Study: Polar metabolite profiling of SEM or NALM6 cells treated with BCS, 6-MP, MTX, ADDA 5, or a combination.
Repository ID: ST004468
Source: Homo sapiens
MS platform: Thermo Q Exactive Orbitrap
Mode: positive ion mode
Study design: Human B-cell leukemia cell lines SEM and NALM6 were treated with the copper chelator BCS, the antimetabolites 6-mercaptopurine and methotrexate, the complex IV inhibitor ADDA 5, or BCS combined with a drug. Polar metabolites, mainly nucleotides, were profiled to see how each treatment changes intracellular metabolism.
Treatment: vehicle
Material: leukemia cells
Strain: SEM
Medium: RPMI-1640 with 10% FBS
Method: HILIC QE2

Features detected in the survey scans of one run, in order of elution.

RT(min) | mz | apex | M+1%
1.82 | 778.572 | 6.7e5 | 60
1.82 | 740.522 | 6.6e5 | 50
1.82 | 520.509 | 6.2e5 | 35
1.82 | 822.599 | 5.8e5 | 65
1.82 | 882.601 | 5.5e5 | 67
1.82 | 81.505 | 5.0e5 | -
1.82 | 691.312 | 3.7e5 | -
1.82 | 85.394 | 3.4e5 | -
1.82 | 637.304 | 3.4e5 | -
1.82 | 758.220 | 3.4e5 | 65
1.82 | 646.255 | 3.1e5 | -
1.82 | 638.571 | 3.1e5 | -
1.82 | 820.582 | 2.9e5 | -
1.82 | 89.618 | 2.7e5 | -
1.82 | 842.659 | 2.7e5 | -
1.82 | 82.951 | 2.4e5 | -
1.82 | 691.545 | 2.3e5 | -
1.82 | 688.265 | 2.1e5 | -
1.82 | 738.507 | 1.8e5 | -
1.82 | 85.505 | 1.6e5 | -
1.82 | 846.598 | 1.5e5 | -
1.84 | 89.842 | 1.3e6 | -
1.84 | 860.613 | 1.2e6 | 51
1.84 | 794.567 | 1.2e6 | 58
1.84 | 716.558 | 1.1e6 | 40
1.84 | 822.635 | 8.4e5 | 53
1.84 | 754.535 | 8.3e5 | 46
1.84 | 87.623 | 8.0e5 | -
1.84 | 547.520 | 7.6e5 | 39
1.84 | 798.596 | 6.8e5 | 51
1.84 | 90.177 | 6.6e5 | -
1.84 | 89.953 | 6.4e5 | -
1.84 | 684.202 | 5.0e5 | 70
1.84 | 87.063 | 5.0e5 | -
1.84 | 78.174 | 4.7e5 | -
1.84 | 748.524 | 4.7e5 | -
1.84 | 818.604 | 4.5e5 | 56
1.84 | 730.573 | 4.1e5 | -
1.84 | 732.581 | 3.9e5 | -
1.84 | 824.614 | 3.8e5 | 59
